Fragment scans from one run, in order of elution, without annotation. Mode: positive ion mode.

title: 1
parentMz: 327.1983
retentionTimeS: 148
Mz: [89.062, 118.083, 127.093, 133.085, 134.091, 136.078, 137.101, 139.035, 177.112, 177.130, 189.056, 205.121, 209.020, 221.138, 227.111, 264.108, 282.108, 287.078, 304.138, 312.192, 323.140, 327.197]
i: [32, 43, 29, 35, 32, 38, 33, 28, 74, 31, 30, 28, 38, 29, 36, 29, 32, 29, 40, 28, 29, 100]

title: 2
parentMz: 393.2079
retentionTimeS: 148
Mz: [100.086, 130.043, 132.069, 133.083, 159.991, 164.093, 189.127, 196.073, 198.119, 209.124, 210.132, 216.990, 233.072, 240.111, 262.035, 282.085, 340.098, 350.117, 353.839, 355.160, 378.175, 393.209]
i: [6, 7, 9, 8, 7, 7, 6, 6, 8, 9, 11, 6, 7, 8, 7, 9, 7, 9, 7, 8, 7, 100]

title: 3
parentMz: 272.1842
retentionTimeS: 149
Mz: [99.045, 105.032, 118.071, 123.121, 129.010, 133.096, 140.136, 153.060, 167.106, 181.025, 182.999, 183.069, 213.107, 213.127, 219.003, 248.071, 250.940, 254.160, 262.041, 263.075, 264.156, 272.188]
i: [57, 43, 47, 48, 59, 55, 56, 63, 42, 48, 43, 40, 48, 46, 42, 47, 54, 45, 63, 46, 51, 100]

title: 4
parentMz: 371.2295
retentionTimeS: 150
Mz: [89.058, 116.071, 139.107, 147.073, 149.066, 152.108, 163.079, 177.111, 183.152, 201.132, 241.077, 249.042, 257.103, 283.111, 309.158, 323.004, 344.147, 355.194, 369.171, 369.199, 369.281, 369.405]
i: [77, 79, 72, 65, 58, 80, 63, 78, 78, 60, 68, 74, 64, 63, 90, 61, 100, 64, 73, 61, 78, 62]

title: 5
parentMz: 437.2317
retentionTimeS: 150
Mz: [117.066, 175.052, 193.123, 195.075, 210.131, 210.177, 232.099, 246.224, 255.096, 273.123, 303.130, 305.134, 317.182, 345.708, 348.167, 358.676, 379.143, 382.211, 393.205, 403.002, 414.132, 437.236]
i: [10, 12, 10, 12, 40, 12, 10, 11, 12, 11, 11, 11, 10, 13, 11, 13, 12, 12, 13, 14, 10, 100]

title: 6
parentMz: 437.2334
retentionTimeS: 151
Mz: [86.097, 168.041, 183.101, 192.123, 193.130, 195.089, 210.136, 219.074, 243.135, 243.183, 259.106, 280.079, 282.690, 298.092, 317.094, 317.197, 363.125, 371.112, 391.045, 399.328, 435.213, 437.233]
i: [8, 9, 8, 10, 21, 9, 25, 9, 9, 8, 8, 9, 10, 8, 8, 8, 13, 8, 8, 8, 12, 100]

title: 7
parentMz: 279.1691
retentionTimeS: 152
Mz: [86.098, 106.049, 109.065, 120.077, 121.081, 139.112, 139.998, 166.088, 181.079, 188.057, 193.057, 201.074, 207.145, 212.023, 219.095, 226.160, 227.076, 233.160, 243.127, 243.161, 262.145, 279.166]
i: [100, 48, 43, 48, 44, 50, 43, 81, 50, 48, 64, 43, 42, 42, 43, 39, 54, 47, 47, 50, 43, 88]

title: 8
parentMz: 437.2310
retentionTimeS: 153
Mz: [89.056, 99.047, 110.062, 120.084, 136.011, 194.133, 210.135, 214.118, 231.086, 251.137, 263.134, 275.101, 277.080, 281.081, 297.104, 327.213, 331.090, 342.144, 365.017, 377.183, 406.149, 435.201]
i: [40, 38, 45, 40, 42, 38, 100, 42, 42, 40, 40, 46, 41, 57, 40, 38, 38, 49, 38, 41, 45, 42]

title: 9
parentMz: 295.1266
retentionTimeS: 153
Mz: [115.974, 117.995, 128.074, 130.053, 133.081, 139.049, 144.075, 155.100, 156.033, 163.056, 175.102, 181.084, 181.122, 197.080, 209.095, 252.139, 274.189, 277.129, 279.119, 279.338, 285.139, 293.135]
i: [76, 79, 62, 78, 66, 66, 86, 58, 61, 65, 62, 64, 80, 59, 93, 71, 66, 100, 66, 75, 80, 72]

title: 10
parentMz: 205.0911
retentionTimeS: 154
Mz: [95.079, 95.093, 111.044, 111.075, 117.077, 117.933, 119.082, 139.046, 149.005, 151.077, 154.105, 160.079, 169.081, 172.108, 183.083, 187.097, 187.129, 188.076, 188.102, 192.041, 192.061, 205.088]
i: [12, 12, 11, 15, 18, 11, 11, 12, 11, 15, 13, 15, 12, 11, 20, 21, 10, 11, 20, 12, 12, 100]

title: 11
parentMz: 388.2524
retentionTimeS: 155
Mz: [89.056, 133.087, 149.020, 149.101, 177.107, 181.124, 189.127, 207.139, 227.921, 249.121, 250.085, 263.198, 283.171, 297.145, 327.195, 349.165, 357.149, 368.164, 371.222, 372.222, 386.302, 388.249]
i: [21, 46, 13, 12, 34, 12, 13, 23, 12, 13, 11, 11, 18, 14, 14, 12, 12, 11, 100, 43, 11, 58]

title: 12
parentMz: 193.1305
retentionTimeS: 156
Mz: [88.033, 105.069, 125.064, 133.071, 133.103, 135.048, 145.066, 149.102, 152.110, 153.011, 161.057, 164.103, 165.090, 166.065, 168.990, 171.970, 172.074, 174.067, 176.148, 186.126, 193.133]
i: [39, 51, 71, 61, 54, 51, 78, 56, 66, 46, 75, 80, 41, 39, 68, 63, 82, 67, 47, 100, 98]

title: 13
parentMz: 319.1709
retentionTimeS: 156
Mz: [147.077, 161.082, 167.065, 186.115, 187.087, 191.097, 194.182, 196.856, 202.109, 205.087, 206.076, 251.073, 261.064, 265.153, 271.132, 277.122, 283.146, 298.686, 309.106, 316.163, 317.207, 319.173]
i: [6, 6, 7, 7, 6, 6, 6, 9, 7, 7, 7, 6, 8, 7, 7, 6, 7, 7, 6, 8, 6, 100]

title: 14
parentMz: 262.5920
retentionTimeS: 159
Mz: [91.058, 119.086, 122.083, 133.108, 139.054, 155.111, 157.076, 159.000, 165.134, 179.102, 193.092, 203.043, 216.092, 218.072, 227.066, 227.137, 229.099, 231.038, 241.039, 251.084, 256.960, 260.098]
i: [58, 60, 47, 47, 69, 58, 46, 53, 47, 47, 56, 48, 47, 58, 53, 57, 47, 68, 49, 100, 47, 52]

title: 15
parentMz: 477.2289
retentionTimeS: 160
Mz: [89.069, 115.038, 133.085, 140.999, 154.122, 166.090, 180.109, 188.114, 210.125, 211.100, 229.077, 245.105, 251.119, 266.056, 266.118, 277.112, 310.701, 325.686, 327.065, 371.239, 459.280, 477.226]
i: [9, 11, 28, 9, 11, 11, 10, 12, 10, 10, 12, 14, 11, 10, 9, 14, 10, 11, 10, 12, 49, 100]

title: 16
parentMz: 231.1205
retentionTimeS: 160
Mz: [83.883, 101.063, 102.093, 123.071, 133.108, 149.098, 156.065, 157.087, 160.135, 161.016, 171.096, 184.052, 189.113, 194.088, 195.137, 196.129, 205.030, 209.066, 213.111, 214.115, 214.153, 231.120]
i: [38, 36, 34, 32, 33, 100, 36, 37, 33, 37, 48, 34, 40, 33, 48, 33, 42, 50, 38, 38, 40, 81]

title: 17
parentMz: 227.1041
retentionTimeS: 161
Mz: [105.032, 121.070, 127.073, 133.106, 136.115, 147.121, 148.060, 151.041, 160.062, 167.073, 170.116, 173.069, 178.039, 185.083, 191.073, 193.117, 201.101, 205.102, 209.133, 215.081, 225.061, 227.103]
i: [11, 13, 9, 10, 11, 9, 11, 10, 9, 11, 10, 9, 10, 11, 11, 9, 11, 10, 9, 12, 9, 100]

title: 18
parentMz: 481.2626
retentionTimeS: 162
Mz: [137.055, 139.046, 145.098, 153.124, 158.115, 179.038, 249.121, 267.156, 277.115, 279.115, 279.161, 283.146, 288.961, 289.120, 295.106, 307.023, 322.012, 419.196, 461.303, 479.207, 479.250, 481.260]
i: [5, 10, 6, 6, 8, 5, 7, 8, 6, 5, 6, 7, 6, 9, 7, 6, 6, 9, 6, 10, 9, 100]

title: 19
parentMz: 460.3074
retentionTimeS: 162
Mz: [133.086, 149.017, 173.067, 177.110, 185.097, 188.076, 191.101, 195.106, 203.119, 211.057, 221.132, 227.135, 239.108, 263.063, 277.111, 279.135, 297.118, 343.041, 365.659, 405.196, 415.240, 460.310]
i: [88, 48, 44, 67, 53, 46, 49, 76, 51, 44, 68, 46, 45, 45, 56, 47, 47, 49, 49, 55, 100, 82]

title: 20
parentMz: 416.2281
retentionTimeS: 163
Mz: [177.112, 202.107, 203.110, 204.158, 216.069, 216.120, 217.129, 219.083, 235.089, 238.086, 239.088, 239.127, 240.080, 245.099, 257.103, 259.051, 274.182, 339.099, 365.185, 372.146, 401.093, 416.231]
i: [15, 24, 18, 10, 9, 38, 10, 10, 9, 10, 24, 9, 11, 10, 9, 10, 10, 10, 9, 9, 9, 100]

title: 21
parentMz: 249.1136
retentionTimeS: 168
Mz: [123.120, 141.093, 157.062, 160.105, 161.117, 172.051, 173.082, 180.940, 188.076, 189.045, 189.141, 190.088, 193.126, 197.021, 210.084, 216.077, 219.110, 221.109, 227.109, 231.130, 233.158, 249.115]
i: [17, 16, 16, 21, 19, 22, 18, 17, 21, 35, 16, 18, 17, 20, 19, 17, 17, 17, 20, 17, 17, 100]

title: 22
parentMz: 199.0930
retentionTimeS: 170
Mz: [89.058, 111.043, 117.051, 129.053, 130.016, 136.079, 137.059, 138.087, 148.043, 153.095, 155.062, 157.053, 163.076, 176.008, 178.045, 179.059, 180.080, 181.036, 181.083, 188.043, 199.095]
i: [47, 69, 25, 66, 46, 65, 67, 57, 53, 58, 40, 41, 83, 57, 55, 78, 65, 40, 68, 70, 100]

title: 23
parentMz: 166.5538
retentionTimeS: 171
Mz: [111.046, 120.075, 123.041, 129.107, 133.053, 143.927, 143.997, 146.047, 148.080, 149.059, 149.105, 150.007, 155.022, 161.999]
i: [88, 84, 67, 58, 100, 69, 72, 78, 78, 79, 75, 91, 91, 39]

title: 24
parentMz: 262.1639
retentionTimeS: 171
Mz: [99.041, 123.085, 130.098, 137.098, 144.997, 153.060, 165.126, 180.106, 181.060, 182.035, 189.102, 195.070, 198.052, 199.057, 212.029, 217.054, 225.106, 227.135, 235.090, 240.096, 260.089, 262.164]
i: [79, 74, 100, 86, 61, 99, 64, 60, 73, 67, 86, 61, 95, 74, 90, 62, 59, 60, 65, 75, 61, 62]

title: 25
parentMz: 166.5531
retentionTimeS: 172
Mz: [84.962, 107.928, 120.079, 121.070, 123.067, 124.047, 125.981, 130.096, 137.094, 143.998, 149.066, 149.095, 154.053, 155.045, 156.073, 158.970, 162.007, 163.071]
i: [36, 13, 71, 100, 11, 60, 48, 11, 50, 40, 25, 42, 40, 51, 47, 35, 46, 15]

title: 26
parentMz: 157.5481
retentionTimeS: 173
Mz: [97.066, 100.897, 106.987, 111.040, 121.062, 124.044, 124.068, 128.025, 133.055, 134.163, 134.820, 137.035, 141.027, 146.040, 147.053, 155.045]
i: [26, 28, 33, 57, 29, 54, 40, 39, 26, 3, 9, 100, 21, 28, 35, 61]

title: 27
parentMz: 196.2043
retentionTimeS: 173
Mz: [78.921, 98.865, 107.955, 110.014, 114.128, 118.891, 133.091, 136.106, 137.054, 137.097, 145.086, 151.072, 154.124, 155.094, 163.036, 172.105, 174.114, 175.057, 178.119, 180.037, 185.026, 196.207]
i: [7, 6, 6, 9, 15, 7, 8, 12, 8, 5, 7, 7, 16, 7, 5, 10, 7, 4, 6, 7, 7, 100]

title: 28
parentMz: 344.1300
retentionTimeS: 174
Mz: [132.104, 135.041, 145.033, 179.054, 181.049, 183.147, 201.045, 203.066, 213.158, 214.067, 222.112, 223.049, 223.070, 232.754, 235.099, 236.080, 247.087, 289.147, 301.061, 305.082, 307.183, 309.178]
i: [10, 11, 7, 7, 25, 7, 7, 7, 16, 35, 7, 7, 10, 7, 10, 100, 7, 8, 9, 8, 8, 9]

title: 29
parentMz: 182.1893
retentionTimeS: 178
Mz: [83.082, 96.971, 100.113, 110.108, 112.073, 123.080, 132.026, 137.105, 141.089, 141.954, 150.062, 153.055, 154.080, 157.130, 159.964, 165.088, 170.989, 171.069, 173.106, 177.978, 180.080, 182.188]
i: [9, 6, 11, 8, 7, 7, 7, 6, 8, 6, 8, 7, 7, 7, 7, 6, 8, 6, 7, 7, 6, 100]

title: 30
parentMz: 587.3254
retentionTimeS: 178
Mz: [99.045, 137.054, 177.109, 181.045, 225.049, 242.093, 263.166, 265.069, 272.099, 283.153, 313.166, 327.202, 345.147, 348.034, 417.156, 438.152, 513.668, 524.278, 566.526, 569.307, 585.294, 587.328]
i: [41, 61, 85, 49, 35, 36, 39, 62, 37, 39, 43, 45, 34, 37, 36, 36, 34, 36, 35, 34, 100, 75]

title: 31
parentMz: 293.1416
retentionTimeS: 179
Mz: [89.060, 99.078, 107.070, 120.045, 121.033, 123.078, 139.048, 159.115, 174.075, 178.971, 183.144, 188.104, 193.018, 210.114, 218.083, 260.085, 264.134, 266.138, 271.125, 273.162, 275.144, 293.142]
i: [8, 9, 9, 8, 8, 9, 13, 8, 14, 8, 9, 9, 9, 9, 8, 9, 10, 9, 15, 9, 13, 100]

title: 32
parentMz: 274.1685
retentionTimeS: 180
Mz: [85.042, 88.061, 89.062, 97.029, 102.073, 111.045, 111.088, 125.861, 156.108, 167.101, 168.172, 173.083, 175.095, 177.107, 199.150, 217.103, 217.114, 232.078, 241.148, 255.064, 255.203, 274.172]
i: [43, 37, 46, 48, 44, 44, 39, 39, 49, 36, 37, 39, 49, 44, 38, 53, 43, 45, 39, 41, 55, 100]

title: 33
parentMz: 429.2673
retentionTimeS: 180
Mz: [110.070, 115.036, 119.090, 147.111, 181.052, 184.068, 191.128, 216.117, 233.072, 245.174, 249.193, 256.125, 264.157, 277.089, 313.124, 329.121, 341.233, 342.081, 348.816, 351.077, 427.155, 427.667]
i: [81, 69, 68, 64, 65, 65, 67, 83, 66, 76, 68, 64, 64, 70, 69, 91, 67, 62, 65, 76, 100, 75]

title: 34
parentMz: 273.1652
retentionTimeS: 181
Mz: [86.091, 112.081, 145.019, 155.076, 155.108, 179.049, 182.080, 191.067, 193.128, 194.069, 207.085, 215.954, 243.108, 250.950, 252.087, 255.061, 255.134, 257.119, 257.144, 257.218, 263.079, 273.166]
i: [15, 17, 15, 14, 15, 18, 18, 17, 15, 22, 15, 14, 16, 15, 18, 16, 15, 17, 17, 15, 15, 100]

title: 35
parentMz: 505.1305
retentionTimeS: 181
Mz: [99.082, 101.998, 105.071, 121.103, 133.106, 137.099, 146.071, 164.057, 191.139, 192.151, 195.195, 209.154, 233.115, 235.095, 239.086, 255.131, 265.072, 311.087, 375.139, 406.702, 416.181, 419.131]
i: [45, 45, 100, 45, 43, 47, 44, 43, 71, 46, 42, 66, 73, 46, 47, 48, 51, 45, 45, 52, 49, 49]

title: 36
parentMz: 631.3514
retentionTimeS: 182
Mz: [87.041, 89.062, 129.048, 133.085, 151.094, 155.064, 181.045, 199.091, 202.068, 241.098, 264.086, 279.122, 287.176, 306.163, 308.219, 429.087, 473.253, 508.688, 524.638, 587.353, 629.302, 631.352]
i: [33, 51, 41, 84, 33, 35, 32, 32, 38, 31, 35, 33, 32, 40, 41, 40, 33, 36, 32, 45, 65, 100]

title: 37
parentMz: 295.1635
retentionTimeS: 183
Mz: [81.072, 89.061, 109.059, 118.000, 133.083, 134.088, 139.055, 140.103, 141.096, 159.030, 161.064, 168.170, 176.048, 177.107, 236.169, 239.086, 256.087, 256.931, 276.117, 285.155, 292.024, 295.160]
i: [16, 17, 16, 18, 48, 22, 20, 17, 16, 16, 16, 17, 17, 33, 18, 17, 16, 20, 17, 19, 18, 100]

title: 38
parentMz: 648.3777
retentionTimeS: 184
Mz: [87.042, 159.062, 173.125, 199.066, 207.059, 217.110, 259.048, 267.144, 280.079, 305.180, 310.148, 319.062, 415.156, 449.143, 482.575, 503.170, 506.475, 567.813, 591.155, 629.304, 631.336, 648.383]
i: [37, 39, 34, 52, 35, 34, 40, 37, 34, 36, 35, 37, 39, 36, 36, 44, 51, 41, 36, 41, 100, 63]

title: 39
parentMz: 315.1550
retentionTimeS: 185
Mz: [105.067, 112.077, 115.087, 131.088, 133.084, 135.081, 138.068, 140.059, 142.110, 149.058, 150.062, 152.014, 152.044, 177.001, 189.959, 207.076, 227.105, 229.044, 234.169, 254.150, 272.037, 295.096]
i: [36, 36, 39, 36, 36, 31, 43, 39, 41, 100, 38, 42, 35, 34, 34, 36, 43, 32, 34, 35, 34, 42]

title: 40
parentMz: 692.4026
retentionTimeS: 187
Mz: [89.062, 111.045, 125.056, 133.085, 134.094, 155.068, 177.109, 193.059, 194.044, 223.098, 286.294, 290.070, 309.146, 367.234, 426.187, 543.309, 573.255, 631.327, 675.380, 676.381, 690.251, 692.405]
i: [13, 30, 14, 24, 9, 12, 25, 9, 12, 9, 11, 9, 18, 9, 9, 9, 9, 11, 40, 16, 9, 100]

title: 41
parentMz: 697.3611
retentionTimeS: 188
Mz: [89.060, 167.073, 198.083, 236.084, 281.111, 286.143, 360.112, 372.250, 385.112, 393.079, 399.186, 409.123, 420.732, 438.061, 471.171, 497.164, 563.245, 679.420, 685.648, 694.404, 695.372, 697.357]
i: [5, 6, 5, 5, 4, 4, 4, 6, 5, 5, 5, 4, 6, 5, 5, 5, 5, 10, 5, 5, 6, 100]

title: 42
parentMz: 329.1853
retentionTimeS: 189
Mz: [89.059, 122.919, 133.078, 151.080, 153.088, 175.107, 178.111, 179.147, 188.095, 200.125, 208.165, 237.090, 241.089, 250.095, 264.109, 267.909, 273.038, 295.749, 307.208, 309.176, 310.086, 319.137]
i: [100, 38, 34, 34, 67, 34, 35, 42, 38, 34, 35, 36, 34, 36, 41, 35, 38, 36, 35, 36, 49, 39]

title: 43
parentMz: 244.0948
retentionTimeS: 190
Mz: [84.083, 116.113, 136.120, 144.021, 149.093, 160.032, 162.081, 171.097, 182.080, 187.047, 187.109, 188.062, 188.125, 192.128, 206.114, 221.061, 225.138, 226.148, 227.091, 227.124, 229.093, 244.096]
i: [12, 13, 12, 18, 12, 13, 14, 19, 12, 13, 13, 13, 15, 28, 13, 13, 15, 13, 52, 14, 13, 100]

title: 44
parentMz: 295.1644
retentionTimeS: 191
Mz: [119.112, 123.111, 133.097, 135.035, 137.933, 138.875, 138.971, 139.052, 139.077, 139.110, 186.080, 199.150, 203.063, 208.062, 237.116, 239.160, 257.138, 261.096, 267.092, 293.139, 293.235, 295.163]
i: [32, 31, 43, 41, 32, 31, 34, 33, 38, 30, 32, 29, 41, 28, 30, 34, 35, 28, 33, 29, 30, 100]

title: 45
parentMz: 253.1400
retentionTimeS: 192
Mz: [89.062, 102.093, 123.082, 123.115, 145.021, 155.835, 162.980, 171.124, 181.124, 183.047, 188.059, 193.081, 195.106, 196.104, 210.108, 213.932, 219.119, 221.079, 235.150, 244.819, 248.027, 253.139]
i: [14, 14, 17, 13, 11, 14, 14, 12, 12, 16, 16, 13, 16, 15, 15, 15, 13, 13, 11, 17, 11, 100]

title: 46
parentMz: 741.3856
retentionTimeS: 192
Mz: [133.067, 137.082, 167.073, 196.912, 201.121, 265.111, 284.119, 302.105, 367.145, 370.136, 371.226, 399.244, 452.165, 457.103, 483.208, 499.143, 504.156, 553.299, 600.204, 645.249, 670.162, 741.389]
i: [8, 9, 16, 7, 7, 13, 8, 7, 9, 8, 9, 7, 7, 8, 8, 7, 8, 7, 8, 7, 9, 100]

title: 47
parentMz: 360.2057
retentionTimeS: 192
Mz: [89.060, 133.084, 142.042, 142.087, 144.067, 155.070, 155.101, 166.089, 175.100, 177.112, 188.107, 196.084, 197.113, 219.120, 223.962, 227.774, 232.129, 233.064, 238.082, 320.085, 337.683, 351.193]
i: [63, 69, 40, 42, 39, 67, 41, 41, 45, 68, 60, 88, 42, 45, 43, 39, 68, 61, 40, 48, 41, 100]

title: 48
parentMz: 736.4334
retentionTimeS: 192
Mz: [89.061, 151.033, 221.082, 257.004, 257.154, 288.117, 333.129, 344.841, 375.127, 410.153, 447.144, 536.294, 541.213, 545.234, 555.166, 580.699, 643.760, 696.318, 719.419, 734.222, 736.426, 736.440]
i: [35, 31, 32, 34, 34, 31, 35, 33, 34, 38, 32, 35, 36, 40, 32, 34, 40, 36, 40, 34, 100, 58]

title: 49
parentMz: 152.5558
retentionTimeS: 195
Mz: [90.033, 107.089, 117.071, 125.057, 129.034, 135.077, 136.076, 137.026, 137.042, 139.004, 143.034]
i: [59, 52, 61, 58, 76, 100, 72, 49, 64, 73, 88]

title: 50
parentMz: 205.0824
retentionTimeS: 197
Mz: [83.053, 88.037, 107.030, 110.103, 120.036, 123.131, 136.046, 143.086, 143.105, 144.997, 147.038, 157.961, 160.056, 164.052, 168.064, 169.018, 181.057, 187.027, 188.073, 190.052, 194.100, 205.081]
i: [13, 21, 12, 16, 18, 26, 19, 17, 20, 12, 17, 5, 25, 11, 19, 13, 17, 11, 16, 19, 20, 100]

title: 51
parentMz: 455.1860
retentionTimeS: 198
Mz: [120.038, 147.072, 161.147, 179.091, 205.076, 220.096, 229.068, 239.087, 239.128, 240.090, 240.137, 259.140, 282.118, 286.048, 346.154, 418.097, 423.186, 425.219, 434.195, 448.755, 453.250, 455.180]
i: [10, 10, 10, 11, 9, 9, 9, 100, 13, 19, 9, 8, 10, 9, 9, 9, 8, 9, 16, 10, 11, 17]

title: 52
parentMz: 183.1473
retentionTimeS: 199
Mz: [89.061, 93.068, 95.083, 97.967, 98.985, 125.984, 128.054, 137.900, 151.067, 154.846, 156.138, 157.140, 160.064, 163.046, 163.119, 164.055, 165.089, 170.073, 171.061, 172.079, 180.029, 183.147]
i: [12, 13, 9, 13, 9, 10, 9, 9, 11, 10, 100, 23, 15, 8, 10, 9, 13, 9, 20, 9, 9, 62]

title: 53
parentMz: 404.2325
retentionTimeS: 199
Mz: [87.044, 89.058, 129.871, 133.086, 141.093, 154.058, 166.087, 167.106, 177.116, 178.124, 188.102, 199.128, 210.114, 267.296, 277.100, 277.155, 294.113, 328.173, 337.665, 395.229, 395.723, 396.234]
i: [87, 100, 36, 73, 31, 31, 57, 32, 83, 55, 48, 35, 32, 30, 42, 37, 33, 32, 35, 54, 45, 42]

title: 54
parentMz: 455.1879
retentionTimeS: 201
Mz: [85.067, 103.079, 137.098, 165.039, 199.066, 221.136, 223.067, 227.042, 230.129, 239.088, 240.090, 240.136, 245.112, 247.899, 269.074, 320.174, 321.128, 354.161, 405.140, 415.245, 440.173, 453.270]
i: [10, 8, 9, 8, 8, 11, 8, 8, 9, 100, 14, 10, 9, 8, 10, 10, 10, 8, 9, 9, 10, 10]

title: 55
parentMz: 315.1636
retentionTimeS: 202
Mz: [103.069, 107.049, 133.065, 133.091, 134.082, 143.103, 149.056, 149.126, 156.038, 159.079, 163.084, 167.071, 170.026, 177.088, 185.095, 191.101, 224.858, 241.104, 245.071, 255.156, 283.081, 299.855]
i: [18, 100, 94, 17, 18, 16, 85, 17, 16, 17, 17, 17, 19, 20, 17, 47, 19, 18, 18, 16, 17, 21]

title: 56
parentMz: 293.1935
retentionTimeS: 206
Mz: [89.061, 100.080, 102.091, 103.072, 121.038, 129.090, 133.090, 145.102, 153.058, 160.067, 171.061, 171.124, 176.103, 189.127, 200.165, 212.087, 215.149, 239.099, 251.111, 261.823, 277.153, 291.246]
i: [89, 52, 56, 46, 49, 52, 46, 56, 53, 60, 54, 52, 64, 54, 53, 57, 51, 48, 51, 50, 100, 48]

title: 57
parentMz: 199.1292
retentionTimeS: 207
Mz: [98.062, 102.087, 111.044, 121.064, 137.963, 138.969, 152.056, 153.019, 155.971, 157.016, 166.070, 174.099, 175.081, 176.074, 178.058, 181.084, 183.148, 183.847, 184.160, 185.030, 189.083, 199.131]
i: [22, 20, 25, 28, 29, 27, 27, 29, 23, 16, 31, 33, 22, 25, 35, 18, 69, 18, 26, 37, 34, 100]

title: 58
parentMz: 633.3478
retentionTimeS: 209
Mz: [95.050, 133.085, 175.105, 177.111, 181.048, 251.121, 265.177, 277.096, 305.145, 307.161, 349.186, 409.212, 446.193, 459.194, 479.728, 481.259, 528.228, 622.353, 622.844, 630.333, 630.841, 631.343]
i: [28, 100, 39, 33, 51, 29, 27, 33, 28, 28, 60, 27, 28, 29, 29, 34, 37, 49, 31, 39, 57, 55]

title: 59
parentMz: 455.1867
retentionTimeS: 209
Mz: [95.056, 124.084, 133.083, 142.094, 179.051, 181.052, 182.091, 204.093, 207.143, 221.148, 223.075, 225.100, 239.087, 240.092, 254.106, 277.143, 301.054, 301.099, 371.204, 373.140, 395.294, 453.265]
i: [18, 16, 19, 17, 16, 19, 17, 17, 18, 17, 20, 17, 100, 46, 17, 19, 17, 24, 17, 18, 17, 35]

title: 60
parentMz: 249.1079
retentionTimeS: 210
Mz: [89.055, 97.099, 111.078, 111.877, 119.151, 120.084, 122.079, 133.101, 171.082, 175.086, 182.182, 184.074, 196.107, 203.179, 207.065, 211.789, 225.040, 226.091, 228.092, 237.114, 246.155, 249.109]
i: [22, 11, 10, 10, 9, 11, 14, 13, 9, 11, 14, 7, 9, 9, 9, 11, 6, 9, 11, 12, 13, 100]

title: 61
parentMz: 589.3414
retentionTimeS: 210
Mz: [88.048, 133.086, 134.094, 145.083, 160.100, 199.105, 229.045, 232.012, 240.117, 253.084, 268.084, 277.176, 342.195, 382.747, 398.121, 411.205, 484.327, 503.264, 544.186, 587.321, 587.330, 589.347]
i: [36, 100, 33, 28, 30, 30, 29, 27, 28, 29, 28, 26, 27, 27, 27, 29, 27, 27, 36, 27, 35, 29]

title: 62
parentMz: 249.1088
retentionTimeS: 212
Mz: [109.063, 115.073, 161.120, 171.106, 175.005, 178.137, 189.119, 196.065, 198.136, 208.047, 213.078, 218.104, 219.033, 225.052, 225.111, 227.105, 229.063, 231.104, 232.117, 233.021, 235.156, 249.107]
i: [19, 25, 23, 23, 28, 20, 19, 21, 35, 38, 23, 34, 24, 21, 35, 28, 18, 20, 22, 23, 32, 100]

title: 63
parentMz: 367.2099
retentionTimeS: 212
Mz: [77.988, 123.043, 157.100, 166.001, 215.099, 233.114, 238.131, 249.136, 251.095, 251.123, 252.134, 253.126, 255.083, 291.158, 298.081, 309.172, 321.106, 349.187, 360.149, 365.143, 365.197, 367.206]
i: [17, 14, 17, 17, 15, 26, 15, 22, 14, 31, 23, 18, 16, 14, 16, 14, 15, 27, 18, 16, 43, 100]

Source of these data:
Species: Homo sapiens
Mass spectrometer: maXis
Preparation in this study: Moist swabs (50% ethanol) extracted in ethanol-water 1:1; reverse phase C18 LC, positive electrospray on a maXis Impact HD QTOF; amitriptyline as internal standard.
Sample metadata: method: C18 reverse phase, ESI positive, maXis Impact HD; extract: ethanol-water (1:1); clinical group: healthy; material: skin swab, ring finger
Data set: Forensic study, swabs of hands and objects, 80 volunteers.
